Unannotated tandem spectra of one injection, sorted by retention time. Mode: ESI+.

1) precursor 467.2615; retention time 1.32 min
m/z 110.073,10%; 173.128,8%; 180.114,82%; 188.070,19%; 190.081,12%; 190.123,14%; 199.189,7%; 203.101,8%; 205.045,8%; 205.098,15%; 208.107,8%; 229.117,9%; 236.124,27%; 237.124,8%; 244.122,15%; 261.086,12%; 270.142,12%; 293.199,13%; 321.185,8%; 422.182,8%; 465.281,31%; 467.260,100%

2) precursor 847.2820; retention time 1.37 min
m/z 227.108,14%; 229.152,17%; 244.124,72%; 245.125,18%; 259.102,17%; 276.120,23%; 328.129,14%; 403.194,12%; 414.235,19%; 428.233,24%; 444.247,41%; 445.249,23%; 474.186,18%; 582.319,20%; 583.321,30%; 586.223,13%; 588.291,18%; 615.273,12%; 619.242,13%; 675.963,13%; 808.002,64%; 847.284,100%

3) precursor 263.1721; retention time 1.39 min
m/z 86.092,6%; 104.051,5%; 126.055,8%; 129.105,10%; 147.113,15%; 157.098,8%; 157.132,100%; 168.083,6%; 185.128,56%; 187.108,10%; 188.068,31%; 196.080,11%; 205.095,10%; 215.082,5%; 216.097,6%; 216.114,6%; 226.154,10%; 227.125,5%; 244.109,6%; 244.162,52%; 245.091,10%; 245.167,10%

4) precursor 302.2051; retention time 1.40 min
m/z 86.101,25%; 116.068,23%; 121.091,13%; 129.105,14%; 132.102,37%; 147.072,14%; 156.056,13%; 171.088,15%; 185.161,78%; 189.121,24%; 190.123,15%; 199.142,15%; 199.175,32%; 203.104,13%; 212.133,13%; 213.158,100%; 227.120,16%; 228.143,24%; 229.144,20%; 285.184,26%; 286.159,15%; 302.205,64%

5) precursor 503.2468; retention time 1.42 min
m/z 187.106,72%; 199.104,9%; 215.121,10%; 226.083,8%; 227.093,10%; 229.116,8%; 243.104,70%; 244.121,27%; 245.127,8%; 261.140,8%; 274.167,8%; 309.140,8%; 316.149,11%; 332.142,15%; 344.177,28%; 372.154,37%; 402.196,8%; 414.234,8%; 486.226,10%; 500.266,13%; 501.253,27%; 503.247,100%

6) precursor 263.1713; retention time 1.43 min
m/z 86.093,10%; 90.051,9%; 129.101,7%; 130.055,9%; 156.081,10%; 157.133,100%; 158.060,7%; 158.137,14%; 168.083,15%; 171.111,10%; 185.125,64%; 186.132,11%; 187.111,11%; 188.067,28%; 195.117,10%; 205.089,10%; 216.108,8%; 230.138,7%; 244.099,7%; 244.164,67%; 245.092,11%; 245.170,15%

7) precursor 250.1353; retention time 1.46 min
m/z 84.078,10%; 102.056,10%; 104.053,14%; 110.073,17%; 120.082,100%; 121.077,14%; 147.111,8%; 156.074,52%; 175.105,9%; 176.082,8%; 183.133,11%; 193.128,9%; 195.149,19%; 197.122,11%; 207.127,13%; 219.126,24%; 219.151,38%; 223.145,17%; 226.151,11%; 235.120,34%; 238.092,8%; 247.137,21%

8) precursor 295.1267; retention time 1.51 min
m/z 86.094,10%; 110.067,7%; 120.081,71%; 132.085,6%; 132.101,7%; 136.076,15%; 157.130,5%; 159.064,7%; 166.084,100%; 167.089,7%; 187.106,14%; 227.111,7%; 231.112,9%; 232.096,17%; 243.138,8%; 247.102,7%; 247.154,7%; 278.096,11%; 287.187,10%; 293.106,11%; 293.145,12%; 295.122,63%

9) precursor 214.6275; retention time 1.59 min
m/z 84.011,6%; 84.041,8%; 84.085,5%; 102.057,8%; 109.065,5%; 115.083,19%; 126.055,5%; 130.050,100%; 131.053,12%; 132.104,5%; 141.068,6%; 142.114,5%; 157.134,18%; 158.140,7%; 166.120,6%; 167.129,9%; 183.148,12%; 185.128,24%; 196.140,6%; 199.107,8%; 201.088,6%; 213.126,8%

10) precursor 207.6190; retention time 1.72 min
m/z 84.030,18%; 101.071,11%; 102.052,24%; 115.082,19%; 116.066,15%; 129.063,9%; 130.045,100%; 131.054,8%; 138.124,14%; 143.074,10%; 143.120,35%; 160.075,12%; 166.118,13%; 171.110,15%; 175.121,14%; 179.098,10%; 180.104,10%; 181.179,10%; 187.071,13%; 189.074,27%; 197.164,16%; 199.103,12%

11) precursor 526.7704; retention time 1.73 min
m/z 110.069,30%; 203.099,100%; 223.155,62%; 230.107,17%; 239.147,13%; 240.136,18%; 242.147,17%; 244.132,53%; 244.156,23%; 251.148,50%; 286.175,21%; 327.168,18%; 341.217,48%; 361.192,29%; 376.188,15%; 379.199,14%; 386.209,14%; 414.210,13%; 524.319,15%; 525.205,13%; 525.259,15%; 526.768,96%

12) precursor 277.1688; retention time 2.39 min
m/z 84.044,12%; 86.097,20%; 118.088,11%; 130.048,38%; 147.074,30%; 147.108,10%; 160.087,9%; 163.081,9%; 165.136,12%; 169.134,35%; 183.147,78%; 184.153,16%; 190.137,17%; 197.131,15%; 211.142,100%; 212.152,25%; 215.133,24%; 226.120,10%; 227.100,43%; 227.144,12%; 244.126,74%; 245.130,18%

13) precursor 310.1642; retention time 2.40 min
m/z 104.052,100%; 105.056,7%; 116.072,5%; 120.077,11%; 129.103,9%; 130.048,17%; 147.113,5%; 167.117,5%; 206.099,9%; 212.135,5%; 217.131,14%; 223.121,5%; 227.098,6%; 229.098,7%; 244.163,69%; 245.124,11%; 245.165,12%; 251.118,32%; 252.113,6%; 279.117,8%; 300.162,5%; 310.161,13%

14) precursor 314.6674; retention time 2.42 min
m/z 86.096,22%; 102.057,7%; 116.068,6%; 127.085,7%; 132.101,44%; 155.079,17%; 157.131,25%; 169.096,9%; 185.127,27%; 186.122,45%; 197.089,4%; 197.126,27%; 201.121,6%; 214.116,19%; 229.151,5%; 235.110,5%; 243.132,11%; 256.129,16%; 268.128,5%; 277.119,5%; 284.124,100%; 285.127,14%

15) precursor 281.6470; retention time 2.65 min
m/z 86.068,20%; 86.094,98%; 103.056,20%; 104.054,78%; 110.069,46%; 130.083,36%; 132.101,100%; 162.096,22%; 175.084,29%; 175.111,53%; 184.146,27%; 185.088,98%; 194.097,24%; 203.066,23%; 203.099,75%; 206.099,24%; 229.154,80%; 236.118,21%; 246.142,54%; 247.137,21%; 251.147,21%; 252.106,23%

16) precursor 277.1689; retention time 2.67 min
m/z 86.096,100%; 87.098,7%; 114.093,4%; 132.101,9%; 167.079,23%; 183.147,34%; 184.106,12%; 184.149,5%; 195.075,16%; 196.061,4%; 211.140,16%; 212.100,69%; 212.143,4%; 213.083,4%; 213.104,10%; 229.153,54%; 230.157,12%; 239.139,6%; 254.166,38%; 263.136,5%; 264.132,10%; 267.129,6%

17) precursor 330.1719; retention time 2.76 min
m/z 102.057,47%; 116.069,20%; 120.066,55%; 132.102,26%; 143.119,46%; 148.058,39%; 169.090,21%; 171.112,81%; 173.120,20%; 184.062,31%; 213.125,31%; 213.158,20%; 217.130,67%; 225.101,25%; 226.116,20%; 227.096,27%; 245.114,100%; 246.097,20%; 268.168,95%; 310.227,24%; 317.173,22%; 319.004,20%

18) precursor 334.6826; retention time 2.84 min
m/z 86.097,6%; 132.101,4%; 156.100,5%; 167.078,10%; 184.108,12%; 195.074,6%; 201.121,100%; 202.126,10%; 212.101,41%; 213.103,6%; 229.117,25%; 229.154,45%; 230.153,4%; 309.148,5%; 326.163,3%

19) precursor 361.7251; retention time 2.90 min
m/z 104.052,4%; 130.050,7%; 142.120,30%; 143.126,5%; 147.076,26%; 169.133,11%; 197.123,5%; 227.101,19%; 228.106,4%; 244.127,100%; 245.130,11%; 255.204,37%; 256.206,7%; 283.200,54%; 284.201,11%

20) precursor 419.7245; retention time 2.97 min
m/z 155.079,4%; 183.149,10%; 213.085,10%; 217.132,8%; 229.152,4%; 230.111,100%; 231.116,11%; 240.163,4%; 245.127,11%; 252.130,4%; 337.220,13%; 338.228,6%; 365.218,16%; 366.225,4%; 399.204,4%

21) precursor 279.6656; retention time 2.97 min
m/z 120.080,100%; 121.086,9%; 126.055,4%; 149.059,4%; 166.085,66%; 167.087,14%; 167.116,14%; 168.118,5%; 169.087,3%; 169.131,18%; 171.117,4%; 171.147,45%; 172.135,4%; 182.112,5%; 183.128,9%; 195.117,4%; 197.123,8%; 199.143,38%; 200.146,5%; 213.122,4%; 263.137,23%; 268.194,3%

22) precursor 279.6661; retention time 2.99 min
m/z 94.061,6%; 98.060,8%; 120.080,100%; 121.084,24%; 135.111,9%; 144.072,9%; 151.123,5%; 166.085,61%; 167.088,13%; 167.118,11%; 171.146,71%; 172.154,21%; 180.097,6%; 182.117,18%; 183.131,13%; 195.111,8%; 197.127,19%; 198.126,7%; 199.110,7%; 199.142,46%; 263.137,31%; 264.141,6%

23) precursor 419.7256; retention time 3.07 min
m/z 86.095,3%; 116.069,6%; 118.060,4%; 118.077,4%; 155.076,4%; 183.149,13%; 213.084,5%; 217.131,6%; 228.137,4%; 229.154,4%; 230.112,100%; 231.119,12%; 232.122,5%; 245.125,10%; 252.134,11%; 302.139,4%; 337.218,13%; 341.188,4%; 342.175,5%; 365.218,14%; 366.213,5%; 399.201,5%

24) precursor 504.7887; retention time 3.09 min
m/z 169.096,15%; 186.119,8%; 204.136,10%; 213.086,10%; 215.134,16%; 226.118,22%; 227.122,9%; 229.155,100%; 230.112,94%; 230.163,9%; 231.111,13%; 245.119,10%; 248.133,6%; 253.128,7%; 279.166,7%; 329.180,7%; 339.209,11%; 390.200,12%; 410.222,7%; 468.250,8%; 502.274,6%; 503.288,25%

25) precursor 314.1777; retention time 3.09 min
m/z 86.091,100%; 116.073,35%; 121.070,65%; 128.104,73%; 132.099,67%; 138.083,36%; 155.083,47%; 166.087,52%; 197.125,51%; 201.126,70%; 217.132,53%; 228.121,54%; 229.119,55%; 229.151,45%; 245.133,96%; 246.141,72%; 247.122,53%; 256.087,35%; 263.148,36%; 265.139,46%; 270.115,59%; 294.126,47%

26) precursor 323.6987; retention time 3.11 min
m/z 116.070,64%; 117.074,4%; 180.113,100%; 181.115,9%; 293.195,14%; 294.203,3%; 321.191,22%

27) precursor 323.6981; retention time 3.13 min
m/z 116.070,59%; 117.072,4%; 180.112,100%; 181.114,12%; 293.193,15%; 321.190,21%; 322.197,5%

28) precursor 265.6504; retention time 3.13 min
m/z 86.097,49%; 115.084,7%; 116.048,10%; 120.080,17%; 127.062,9%; 127.085,100%; 128.094,12%; 132.101,38%; 155.081,68%; 156.079,19%; 162.092,9%; 183.143,8%; 186.105,21%; 205.100,9%; 214.124,9%; 217.133,23%; 218.127,16%; 229.150,25%; 245.128,16%; 256.145,23%; 257.145,7%; 263.131,7%

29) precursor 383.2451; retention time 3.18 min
m/z 86.097,4%; 120.080,4%; 147.070,8%; 169.131,11%; 183.151,7%; 185.163,30%; 186.171,4%; 197.132,6%; 211.144,10%; 213.156,40%; 226.120,4%; 227.102,8%; 229.153,5%; 244.127,100%; 245.127,12%; 310.212,9%; 326.246,12%; 338.202,6%

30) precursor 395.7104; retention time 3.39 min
m/z 86.093,7%; 110.073,5%; 116.070,11%; 120.075,6%; 166.059,6%; 183.150,9%; 217.134,19%; 220.109,5%; 229.150,100%; 230.157,5%; 233.130,16%; 237.128,15%; 238.135,5%; 245.127,14%; 246.128,8%; 247.143,15%; 261.123,7%; 279.142,7%; 302.144,6%; 318.147,5%; 326.179,4%; 350.223,12%

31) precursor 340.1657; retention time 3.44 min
m/z 86.094,10%; 138.075,5%; 165.114,7%; 181.089,5%; 188.065,5%; 188.095,5%; 190.093,5%; 191.116,5%; 207.094,4%; 219.097,7%; 233.113,11%; 234.123,55%; 235.127,4%; 245.033,6%; 245.134,4%; 264.110,5%; 267.040,5%; 267.165,7%; 281.180,6%; 294.111,5%; 314.188,5%; 340.163,100%

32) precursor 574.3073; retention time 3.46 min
m/z 116.069,77%; 167.117,8%; 183.145,9%; 187.107,30%; 195.110,21%; 197.130,7%; 206.119,10%; 215.101,18%; 215.136,100%; 216.139,9%; 219.146,13%; 229.153,33%; 230.111,10%; 244.126,21%; 245.119,10%; 246.128,9%; 247.147,15%; 263.139,7%; 326.203,12%; 328.221,14%; 409.245,18%; 572.312,10%

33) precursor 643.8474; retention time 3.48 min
m/z 183.145,7%; 195.111,11%; 199.103,13%; 211.144,13%; 216.119,7%; 217.114,10%; 227.105,13%; 229.113,10%; 229.155,18%; 245.117,23%; 249.158,8%; 307.169,8%; 319.210,9%; 326.200,7%; 342.181,16%; 343.181,8%; 344.179,100%; 345.187,13%; 414.199,8%; 455.263,14%; 583.316,11%; 584.326,11%

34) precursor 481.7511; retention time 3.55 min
m/z 102.062,13%; 116.063,10%; 120.081,100%; 143.115,15%; 199.110,16%; 215.142,16%; 217.132,17%; 218.135,16%; 223.104,65%; 224.104,12%; 227.102,46%; 230.156,22%; 244.128,21%; 245.126,44%; 268.157,10%; 298.140,12%; 298.177,11%; 326.115,13%; 326.170,31%; 414.164,10%; 471.224,11%; 479.259,10%

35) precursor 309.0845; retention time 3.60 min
m/z 117.085,13%; 124.090,8%; 167.070,9%; 188.064,16%; 193.067,15%; 200.073,4%; 222.118,12%; 244.127,11%; 244.169,15%; 249.125,17%; 263.079,100%; 264.084,22%; 266.145,12%; 267.178,17%; 275.203,8%; 281.093,31%; 286.140,13%; 291.205,15%; 309.082,60%

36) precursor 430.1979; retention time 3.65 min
m/z 116.069,9%; 120.065,11%; 174.059,21%; 181.113,7%; 183.122,7%; 202.059,7%; 229.154,100%; 230.153,19%; 233.109,7%; 236.139,10%; 263.135,9%; 270.185,8%; 271.103,9%; 298.171,11%; 299.105,50%; 299.147,7%; 300.105,12%; 314.206,7%; 327.175,9%; 331.189,7%; 340.185,7%; 430.196,41%

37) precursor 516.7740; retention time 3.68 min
m/z 116.072,9%; 120.080,99%; 121.085,21%; 211.137,8%; 213.155,9%; 217.133,28%; 223.107,100%; 223.144,8%; 224.106,10%; 227.103,16%; 229.151,32%; 241.151,35%; 242.160,9%; 245.128,25%; 247.136,8%; 298.167,10%; 326.169,11%; 338.203,11%; 339.207,9%; 471.225,18%; 485.274,22%; 486.283,7%

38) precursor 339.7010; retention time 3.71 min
m/z 86.099,10%; 106.030,4%; 115.976,3%; 116.070,100%; 117.071,3%; 185.103,18%; 195.090,13%; 197.105,4%; 212.116,77%; 213.123,22%; 223.085,6%; 238.143,3%; 240.114,11%; 244.117,3%; 253.159,3%; 271.058,4%; 280.162,4%; 281.177,3%; 293.190,3%; 308.174,5%; 325.204,23%; 326.200,8%

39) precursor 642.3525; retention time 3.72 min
m/z 116.069,15%; 156.138,14%; 183.146,16%; 195.105,7%; 199.145,7%; 215.134,12%; 226.117,10%; 229.157,31%; 230.113,100%; 231.115,33%; 244.128,15%; 245.120,12%; 263.143,8%; 283.214,8%; 307.178,8%; 326.213,8%; 327.204,7%; 337.218,11%; 344.176,17%; 365.222,17%; 371.185,8%; 409.237,9%

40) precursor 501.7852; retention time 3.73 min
m/z 86.098,6%; 120.084,6%; 136.076,14%; 155.080,9%; 185.163,39%; 211.144,6%; 213.159,49%; 217.134,26%; 218.137,8%; 229.153,100%; 230.159,15%; 233.127,7%; 235.143,8%; 245.125,18%; 261.123,18%; 286.172,18%; 376.224,17%; 383.228,65%; 384.226,12%; 399.205,8%; 408.191,7%; 473.271,7%

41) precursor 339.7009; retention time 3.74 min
m/z 116.071,100%; 117.072,6%; 163.105,6%; 166.063,6%; 168.071,9%; 171.092,5%; 185.108,23%; 186.111,5%; 195.093,8%; 208.139,6%; 212.118,84%; 213.119,15%; 223.090,10%; 223.166,5%; 224.079,7%; 240.083,7%; 257.137,8%; 323.191,6%; 325.202,43%; 326.212,10%; 335.183,6%; 336.175,10%

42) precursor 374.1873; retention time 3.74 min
m/z 86.094,31%; 116.071,100%; 117.080,16%; 119.034,18%; 134.100,17%; 136.072,23%; 163.082,16%; 166.105,17%; 167.061,18%; 174.129,47%; 183.144,22%; 185.084,20%; 192.106,18%; 211.143,17%; 233.139,39%; 244.113,20%; 245.128,20%; 252.091,23%; 261.126,48%; 263.140,27%; 356.180,18%; 372.191,29%

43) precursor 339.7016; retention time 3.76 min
m/z 116.040,10%; 116.072,100%; 131.057,9%; 138.125,13%; 164.106,12%; 174.100,14%; 185.103,21%; 188.141,18%; 211.146,11%; 212.118,61%; 220.109,15%; 223.082,9%; 223.153,13%; 240.097,11%; 244.130,10%; 264.142,12%; 280.186,12%; 282.184,16%; 311.132,11%; 323.126,10%; 325.205,43%; 326.213,13%

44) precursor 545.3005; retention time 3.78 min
m/z 116.073,9%; 173.127,59%; 201.123,56%; 202.124,11%; 217.132,11%; 229.154,100%; 230.157,17%; 245.127,14%; 255.166,14%; 263.136,9%; 286.174,17%; 300.191,66%; 301.188,7%; 302.146,7%; 326.205,8%; 360.190,8%; 365.215,11%; 383.225,59%; 399.207,12%; 435.265,9%; 463.254,32%; 530.292,8%

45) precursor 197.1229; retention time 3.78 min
m/z 123.089,6%; 149.107,17%; 169.131,8%; 197.125,100%

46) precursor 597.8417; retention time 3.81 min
m/z 101.075,11%; 116.070,13%; 120.080,8%; 183.147,11%; 199.103,15%; 227.098,25%; 228.103,9%; 229.118,12%; 229.150,27%; 244.130,15%; 245.118,17%; 247.128,11%; 263.135,14%; 269.181,8%; 342.179,23%; 344.178,100%; 345.187,14%; 360.193,28%; 427.267,11%; 455.271,16%; 583.327,36%; 584.327,13%

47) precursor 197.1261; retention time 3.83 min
m/z 149.106,16%; 154.070,3%; 169.108,5%; 169.136,6%; 180.079,6%; 197.125,100%

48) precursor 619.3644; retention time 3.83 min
m/z 118.085,28%; 132.102,15%; 171.145,18%; 185.165,33%; 211.140,28%; 215.135,29%; 217.133,28%; 227.104,28%; 229.154,100%; 230.151,27%; 244.125,30%; 245.111,75%; 246.127,16%; 312.226,68%; 326.172,25%; 342.176,15%; 343.186,16%; 344.179,71%; 345.183,16%; 439.290,16%; 457.266,28%; 583.321,26%

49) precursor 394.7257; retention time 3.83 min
m/z 116.054,7%; 116.074,10%; 120.071,10%; 140.067,12%; 182.120,6%; 194.113,23%; 195.145,7%; 199.122,9%; 207.106,10%; 214.126,7%; 216.111,6%; 223.141,100%; 224.149,19%; 229.138,9%; 244.135,8%; 269.149,25%; 279.137,64%; 280.126,8%; 316.178,22%; 350.204,27%; 378.213,12%; 392.165,7%

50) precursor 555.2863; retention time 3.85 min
m/z 116.072,34%; 120.078,61%; 199.101,20%; 200.132,39%; 211.151,26%; 215.138,56%; 217.123,28%; 219.109,21%; 223.105,82%; 227.104,35%; 229.150,54%; 236.138,86%; 244.129,18%; 245.124,29%; 247.140,30%; 264.132,100%; 318.178,17%; 326.155,18%; 326.202,19%; 360.179,32%; 409.250,19%; 471.220,19%

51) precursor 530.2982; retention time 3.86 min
m/z 227.117,59%; 228.120,10%; 229.154,31%; 255.112,100%; 256.114,16%; 283.106,67%; 284.106,10%; 380.160,29%; 381.162,9%; 493.243,6%; 511.252,14%; 512.266,6%; 530.292,8%

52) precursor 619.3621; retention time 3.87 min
m/z 183.149,9%; 185.166,31%; 195.113,9%; 199.109,8%; 213.160,56%; 214.159,8%; 217.131,16%; 227.103,36%; 229.116,7%; 229.153,24%; 245.117,17%; 255.111,7%; 312.224,52%; 313.227,9%; 342.174,26%; 344.179,100%; 345.183,18%; 377.192,8%; 455.268,20%; 456.267,11%; 472.275,11%; 583.328,24%

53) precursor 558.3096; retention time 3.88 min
m/z 118.080,38%; 199.144,26%; 211.143,20%; 215.117,23%; 215.140,100%; 219.115,32%; 229.146,62%; 236.137,99%; 237.137,55%; 244.139,28%; 249.154,20%; 255.156,19%; 263.138,63%; 264.129,52%; 265.107,19%; 265.136,28%; 360.191,91%; 361.200,32%; 377.186,19%; 382.254,22%; 528.308,22%; 537.309,28%

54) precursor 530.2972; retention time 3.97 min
m/z 127.088,22%; 141.096,12%; 155.080,13%; 169.081,13%; 188.140,14%; 190.084,14%; 191.127,15%; 212.069,13%; 213.160,15%; 215.141,15%; 229.152,100%; 230.161,17%; 231.105,14%; 258.145,14%; 275.155,16%; 283.105,22%; 284.126,17%; 312.092,12%; 442.162,14%; 453.249,14%; 474.222,15%; 530.297,37%

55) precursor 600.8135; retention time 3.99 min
m/z 116.066,10%; 215.136,9%; 217.133,17%; 229.121,17%; 229.152,100%; 230.122,9%; 230.157,22%; 244.128,8%; 245.126,14%; 263.114,10%; 286.135,9%; 286.174,25%; 312.153,30%; 344.178,16%; 345.182,11%; 383.223,71%; 384.233,15%; 399.221,10%; 411.222,45%; 412.218,14%; 574.281,25%; 584.320,10%

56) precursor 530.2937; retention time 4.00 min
m/z 112.072,17%; 129.100,13%; 160.077,13%; 167.085,25%; 168.103,13%; 173.132,13%; 176.105,20%; 195.156,13%; 201.118,12%; 214.124,13%; 217.129,24%; 227.114,15%; 229.091,14%; 229.155,100%; 261.123,15%; 267.167,12%; 303.146,22%; 325.160,12%; 380.162,22%; 408.054,13%; 413.252,15%; 455.258,13%

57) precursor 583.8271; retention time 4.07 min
m/z 116.067,26%; 116.076,27%; 118.083,30%; 120.085,27%; 183.114,31%; 183.145,25%; 211.157,31%; 229.151,100%; 241.143,57%; 245.127,42%; 249.159,27%; 263.141,37%; 277.150,27%; 313.197,27%; 326.116,26%; 326.168,27%; 336.140,28%; 342.188,32%; 344.134,27%; 344.186,80%; 358.219,26%; 427.264,29%

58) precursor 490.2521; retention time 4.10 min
m/z 116.074,14%; 156.100,7%; 159.068,6%; 174.129,7%; 179.038,5%; 183.149,6%; 188.120,7%; 209.032,5%; 223.151,5%; 229.109,13%; 229.151,100%; 230.156,16%; 231.161,7%; 234.115,6%; 264.139,6%; 269.168,7%; 325.135,6%; 327.194,6%; 359.157,23%; 360.164,13%; 381.239,5%; 488.239,8%

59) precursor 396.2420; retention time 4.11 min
m/z 116.068,10%; 118.090,8%; 132.096,9%; 181.090,9%; 185.109,11%; 187.086,9%; 201.096,8%; 212.117,59%; 229.118,13%; 229.149,100%; 230.157,8%; 235.125,7%; 244.136,8%; 268.109,9%; 274.182,8%; 294.080,8%; 308.137,8%; 326.209,9%; 336.184,8%; 350.209,11%; 353.198,11%; 387.250,10%

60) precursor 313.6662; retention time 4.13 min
m/z 86.097,4%; 106.042,3%; 116.069,100%; 117.080,5%; 160.052,3%; 178.060,9%; 183.138,6%; 187.048,3%; 188.043,13%; 194.117,4%; 200.166,8%; 206.053,24%; 207.057,4%; 211.143,6%; 213.150,3%; 265.155,5%; 273.066,3%; 273.133,97%; 274.139,17%; 277.215,5%; 301.126,64%; 302.135,10%

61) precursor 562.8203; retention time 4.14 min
m/z 118.086,85%; 120.079,34%; 171.149,36%; 183.123,24%; 200.149,24%; 203.094,35%; 227.108,48%; 229.113,26%; 229.152,81%; 230.083,25%; 245.131,75%; 306.080,24%; 326.151,38%; 342.175,28%; 344.177,100%; 345.175,33%; 346.181,23%; 417.246,25%; 427.268,23%; 455.239,24%; 472.291,33%; 560.345,24%

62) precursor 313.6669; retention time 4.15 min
m/z 86.087,5%; 116.071,50%; 173.109,4%; 178.060,22%; 183.147,7%; 188.046,9%; 200.159,11%; 205.073,7%; 206.055,15%; 207.065,4%; 211.144,7%; 217.080,5%; 231.084,7%; 255.122,9%; 273.090,5%; 273.133,100%; 274.126,16%; 277.214,4%; 295.220,4%; 301.090,4%; 301.127,22%; 302.128,7%

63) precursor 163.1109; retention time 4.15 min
m/z 89.036,5%; 107.049,27%; 108.057,5%; 135.085,14%; 147.092,6%; 163.109,100%

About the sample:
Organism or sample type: Staphylococcus gallinarum
MS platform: maXis
Study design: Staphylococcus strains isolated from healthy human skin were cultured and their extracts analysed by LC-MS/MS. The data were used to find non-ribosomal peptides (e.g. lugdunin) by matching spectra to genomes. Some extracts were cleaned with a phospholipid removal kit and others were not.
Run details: material: bacterial culture supernatant extract; extract: methanol; medium: Tryptic Soy Broth; setting: healthy human skin isolate
Dataset: Staphylococcus healthy skin isolates
